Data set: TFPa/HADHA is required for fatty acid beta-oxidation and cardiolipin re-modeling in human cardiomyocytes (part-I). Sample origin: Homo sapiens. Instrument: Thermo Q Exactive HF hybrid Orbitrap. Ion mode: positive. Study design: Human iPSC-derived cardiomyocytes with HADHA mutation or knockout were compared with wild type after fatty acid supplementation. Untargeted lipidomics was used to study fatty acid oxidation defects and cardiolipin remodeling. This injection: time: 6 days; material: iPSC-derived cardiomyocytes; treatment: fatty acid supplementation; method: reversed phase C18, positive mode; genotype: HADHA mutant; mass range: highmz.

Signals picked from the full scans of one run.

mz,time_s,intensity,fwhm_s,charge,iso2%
1335.7878,285,3.9e4,2,2,-
1640.1108,285,3.6e4,1,-,-
1768.0712,285,2.2e5,4,1,-
1623.0697,285,1.8e5,3,1,-
1439.8243,285,8.0e4,3,1,33
1559.0468,285,7.8e4,3,1,-
1671.0569,285,6.5e4,2,-,-
1631.0647,285,6.5e4,2,-,-
1743.5607,285,6.0e4,3,2,-
1762.0476,285,5.8e4,4,1,56
1706.0566,285,5.6e4,6,1,-
1711.0131,285,4.8e4,1,1,-
1205.7478,285,4.6e4,2,1,-
1717.5529,285,4.4e4,3,1,81
1754.0512,285,4.3e4,4,2,-
1707.0596,285,4.1e4,2,-,-
1740.5416,285,4.1e4,2,1,-
1756.0613,285,4.1e4,2,-,-
1693.0067,285,4.0e4,4,-,-
1765.5545,285,3.6e4,2,-,-
1738.5322,285,3.5e4,1,2,-
1275.2843,285,3.4e4,2,-,-
1702.5583,285,3.3e4,2,-,-
1729.5495,285,3.3e4,2,2,-
1718.0547,285,2.5e5,3,1,50
1672.0839,285,2.4e5,3,-,-
1695.0673,285,2.3e5,2,-,-
1717.0473,285,1.4e5,3,-,-
1740.0407,285,1.4e5,3,-,-
1741.0160,285,1.1e5,3,1,51
1573.0483,285,9.6e4,2,1,-
1694.0523,285,6.7e4,2,-,-
1310.7827,285,4.9e4,1,2,-
1729.0245,285,4.8e4,1,1,-
1633.0707,285,4.6e4,3,-,-
1597.0485,285,4.2e4,1,-,-
1753.0069,285,3.8e4,2,-,-
1734.0000,285,3.6e4,1,-,-
1778.0231,285,3.6e4,2,-,-
1584.0507,285,3.6e4,2,-,-
1647.0668,285,5.3e4,5,-,-
1605.0902,285,4.3e4,5,-,-
1670.0261,285,4.3e4,1,-,-
1733.0589,285,4.0e4,3,-,-
1731.5688,285,3.9e4,3,-,-
1299.7900,285,4.3e4,2,2,-
1699.1005,286,3.1e5,5,1,70
1722.0898,286,9.1e4,2,-,-
1716.0505,286,6.5e4,3,-,-
1706.5471,286,3.7e4,2,-,-
1591.0681,286,1.6e5,1,1,-
1613.0597,286,1.3e5,1,1,-
1509.1284,286,9.1e4,3,-,-
1777.0091,286,4.3e4,1,-,-
1607.0489,286,4.3e4,2,1,-
1698.5471,286,3.9e4,4,-,-
1683.0867,286,3.7e4,3,-,-
1701.5622,286,3.7e4,2,-,-
1552.0467,286,3.6e4,1,-,-
1687.0413,286,3.6e4,1,-,-
1767.0620,286,9.2e4,3,-,-
1789.0516,286,5.7e4,2,-,-
1780.0417,286,4.7e4,3,-,-
1766.0451,286,4.5e4,2,-,-
1272.3026,286,4.5e4,2,2,-
1732.5512,286,4.2e4,3,1,-
1785.0336,286,3.6e4,3,-,-
1663.0726,286,2.8e5,2,1,57
1569.0938,286,2.5e5,3,1,39
1745.0839,286,1.8e5,4,-,-
1568.0856,286,1.5e5,3,-,-
1640.0811,286,5.6e4,2,-,-
1727.5649,286,5.6e4,2,-,-
1681.0787,286,5.2e4,5,-,-
1757.0615,286,4.8e4,4,2,-
1761.0404,286,4.6e4,3,-,-
1751.5498,286,4.2e4,3,-,-
1226.8080,286,3.6e4,4,-,-
1522.1207,287,2.7e5,3,-,-
1840.0682,287,1.6e5,2,1,71
1486.0781,287,1.3e5,2,1,-
1741.1291,287,1.3e5,3,-,-
1720.1469,287,1.1e5,2,-,-
1807.5944,287,8.3e4,2,-,-
1297.3046,287,6.9e4,2,2,-
1657.0643,287,6.4e4,6,1,-
1816.0722,287,6.2e4,3,-,-
1662.1044,287,5.0e4,3,-,-
1710.0946,287,4.8e4,3,1,-
1829.0416,287,4.5e4,2,-,-
1284.3058,287,4.4e4,2,-,-
1476.1018,287,4.2e4,3,1,-
1827.0417,287,3.8e4,2,-,-
1737.5608,287,3.7e4,2,-,-
1360.7974,287,3.5e4,3,2,-
1727.1216,288,3.5e5,7,1,-
1534.1129,288,2.5e5,3,1,-
1812.0697,288,1.2e5,3,1,60
1461.1395,288,1.2e5,4,1,47
1594.0923,288,1.1e5,3,-,-
